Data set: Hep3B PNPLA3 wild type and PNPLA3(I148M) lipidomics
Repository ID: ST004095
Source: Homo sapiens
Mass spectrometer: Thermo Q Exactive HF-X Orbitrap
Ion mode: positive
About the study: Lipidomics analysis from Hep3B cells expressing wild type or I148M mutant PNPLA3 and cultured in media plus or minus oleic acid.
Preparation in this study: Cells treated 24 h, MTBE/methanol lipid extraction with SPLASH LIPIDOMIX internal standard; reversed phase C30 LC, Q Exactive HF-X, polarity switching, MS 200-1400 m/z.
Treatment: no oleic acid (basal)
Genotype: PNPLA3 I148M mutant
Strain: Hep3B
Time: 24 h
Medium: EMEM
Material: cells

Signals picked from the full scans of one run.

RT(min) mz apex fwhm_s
10.45 730.679 1.3e6 6
10.45 907.531 1.1e6 4
10.45 722.570 4.7e5 9
10.46 716.567 1.6e6 7
10.46 734.533 1.5e6 7
10.46 928.592 1.1e6 12
10.46 698.556 1.1e6 10
10.46 384.326 8.5e5 19
10.46 738.545 7.4e5 9
10.46 651.535 7.4e5 14
10.46 246.101 5.2e5 13
10.46 585.487 5.0e5 4
10.46 526.483 4.7e5 10
10.47 627.534 6.3e6 9
10.47 729.661 4.3e6 12
10.47 862.625 3.6e6 11
10.47 887.562 2.6e6 9
10.47 805.555 2.1e6 20
10.47 834.587 1.6e6 16
10.47 884.607 1.5e6 7
10.47 731.686 1.0e6 6
10.47 691.573 8.3e5 10
10.47 820.519 7.7e5 11
10.47 589.519 7.3e5 10
10.47 909.544 6.8e5 7
10.47 844.614 6.6e5 3
10.47 386.341 6.5e5 6
10.47 561.488 6.0e5 8
10.47 786.597 5.5e5 5
10.47 840.556 5.3e5 5
10.47 772.547 5.1e5 4
10.47 744.698 4.8e5 4
10.47 1679.128 4.8e5 6
10.49 750.565 6.2e6 12
10.49 797.530 4.1e6 12
10.49 755.557 3.4e6 8
10.49 707.605 2.7e6 15
10.49 573.488 7.4e5 9
10.49 859.603 7.4e5 11
10.49 265.252 5.9e5 13
10.49 438.378 5.7e5 11
10.49 663.639 5.6e5 7
10.49 854.568 4.8e5 12
10.50 778.535 5.9e6 21
10.50 1050.694 6.8e5 6
10.50 1556.097 5.3e5 10
10.50 1568.118 4.6e5 8
10.52 816.549 1.7e6 11
10.52 690.542 1.0e6 17
10.52 813.497 8.6e5 8
10.52 1531.094 6.6e5 9
10.55 659.512 7.8e5 21
10.55 729.523 5.2e5 9
10.56 748.511 4.9e6 13
10.56 483.409 4.6e5 17
10.58 613.519 6.1e6 6
10.58 1478.117 2.4e6 9
10.58 873.550 2.4e6 5
10.58 808.511 1.8e6 6
10.58 611.503 1.7e6 6
10.58 1500.101 8.4e5 11
10.58 740.557 6.9e5 6
10.58 731.580 6.5e5 8
10.59 727.562 4.0e6 11
10.59 916.590 1.8e6 9
10.59 639.533 1.2e6 9
10.59 709.583 1.1e6 15
10.61 391.777 1.1e6 8
10.61 1443.091 7.1e5 4
10.62 704.650 3.3e6 12
10.62 1428.124 2.6e6 6
10.62 707.585 2.5e6 10
10.62 703.481 2.2e6 9
10.62 1459.120 2.2e6 10
10.62 1455.090 1.3e6 8
10.62 1483.121 1.2e6 8
10.62 1076.842 8.5e5 6
10.62 666.602 8.2e5 22
10.62 527.434 6.1e5 16
10.64 723.049 2.0e6 5
10.64 1433.106 1.6e6 8
10.64 722.547 1.3e6 7
10.64 610.185 6.0e5 12
10.65 685.567 2.7e6 11
10.65 1467.099 1.1e6 8
10.65 1469.108 1.1e6 5
10.67 698.151 5.8e6 6
10.67 709.064 5.5e6 3
10.67 667.614 5.3e6 12
10.67 1445.127 3.4e6 6
10.67 710.076 2.5e6 7
10.67 699.142 2.5e6 6
10.67 703.898 7.6e5 6
10.67 773.577 7.1e5 10
10.68 742.562 6.3e6 7
10.68 569.541 3.2e6 5
10.70 1509.137 6.5e6 5
10.70 376.395 4.6e6 4
10.70 563.504 2.7e6 8
10.70 703.236 1.6e6 11
10.70 1548.118 1.5e6 4
10.70 836.543 1.4e6 13
10.70 570.520 8.7e5 5
10.71 820.586 3.7e6 8
10.71 776.581 3.3e6 12
10.71 807.642 2.5e6 5
10.71 850.603 2.2e6 5
10.71 818.590 2.0e6 12
10.71 661.528 1.9e6 7
10.71 201.644 1.5e6 11
10.71 1576.128 1.2e6 4
10.71 365.305 1.2e6 15
10.73 702.652 4.2e6 10
10.73 908.615 2.6e6 6
10.73 745.656 2.2e6 4
10.73 1588.129 1.9e6 7
10.73 594.485 8.1e5 9
10.73 313.321 5.6e5 3
10.74 665.655 6.2e6 9
10.74 844.526 4.5e6 7
10.74 799.920 3.4e6 7
10.74 1409.106 2.8e6 9
10.74 558.485 2.0e6 5
10.74 1562.116 2.0e6 7
10.74 274.274 1.8e6 12
10.74 814.320 1.8e6 9
10.74 201.638 1.5e6 10
10.74 1536.096 1.4e6 9
10.74 201.894 1.0e6 6
10.74 730.664 9.6e5 4
10.74 201.890 9.2e5 5
10.76 813.301 3.3e6 7
10.76 1638.146 2.2e6 7
10.76 800.909 1.6e6 7
10.76 821.588 1.2e6 18
10.76 699.604 9.4e5 36
10.77 1462.084 2.3e6 12
10.79 798.528 2.9e6 8
10.79 1444.179 1.3e6 5
10.79 723.599 7.9e5 4
10.80 737.639 5.4e6 9
10.80 760.628 4.2e6 9
10.80 858.598 3.5e6 12
10.80 854.565 3.4e6 11
10.80 706.673 2.1e6 9
10.80 1436.067 1.2e6 7
10.82 712.545 2.0e6 6
10.83 744.496 5.8e6 11
10.83 701.084 4.7e6 11
10.83 712.055 4.6e6 11
10.83 713.072 2.0e6 10
10.83 1424.064 1.7e6 6
10.84 706.890 2.1e6 6
10.84 702.074 1.8e6 11
10.84 750.575 1.5e6 11
10.84 1450.085 1.0e6 11
10.84 302.788 9.9e5 6
10.86 722.553 3.8e6 6
10.86 1486.081 1.2e6 13
10.89 786.502 4.7e6 7
10.89 804.551 4.2e6 5
10.89 1489.104 3.3e6 10
10.89 1570.084 2.6e6 10
10.89 614.483 1.6e6 7
10.90 601.519 4.0e6 5
10.90 770.507 2.5e6 11
10.90 715.509 2.4e6 5
10.90 1546.082 1.3e6 4
10.92 520.509 5.8e6 5
10.92 820.585 4.7e6 9
10.92 521.512 3.5e6 4
10.92 878.573 3.3e6 6
10.92 302.792 2.0e6 24
10.92 1564.131 1.8e6 5
10.92 1596.098 1.5e6 5
10.93 1554.053 6.4e6 6
10.95 733.412 1.5e6 5
10.96 726.793 6.8e6 18
10.96 214.397 3.2e6 8
10.96 904.588 2.9e6 11
10.98 214.393 4.3e6 17
10.98 739.397 3.3e6 18
10.98 664.491 3.0e6 8
10.98 744.044 1.4e6 5
10.99 732.194 4.5e6 11
10.99 727.784 3.2e6 18
10.99 1109.819 2.6e6 5
10.99 1580.068 2.6e6 5
10.99 1486.079 2.5e6 6
11.01 650.523 3.6e6 7
11.01 1488.097 3.5e6 25
11.04 649.519 5.1e6 10
11.04 911.566 4.2e6 6
11.04 732.410 4.2e6 16
11.04 1548.098 3.3e6 10
11.04 732.717 2.9e6 14
11.04 882.613 2.7e6 9
11.04 722.509 2.1e6 7
11.04 627.533 1.7e6 16
11.05 1643.113 4.8e6 3
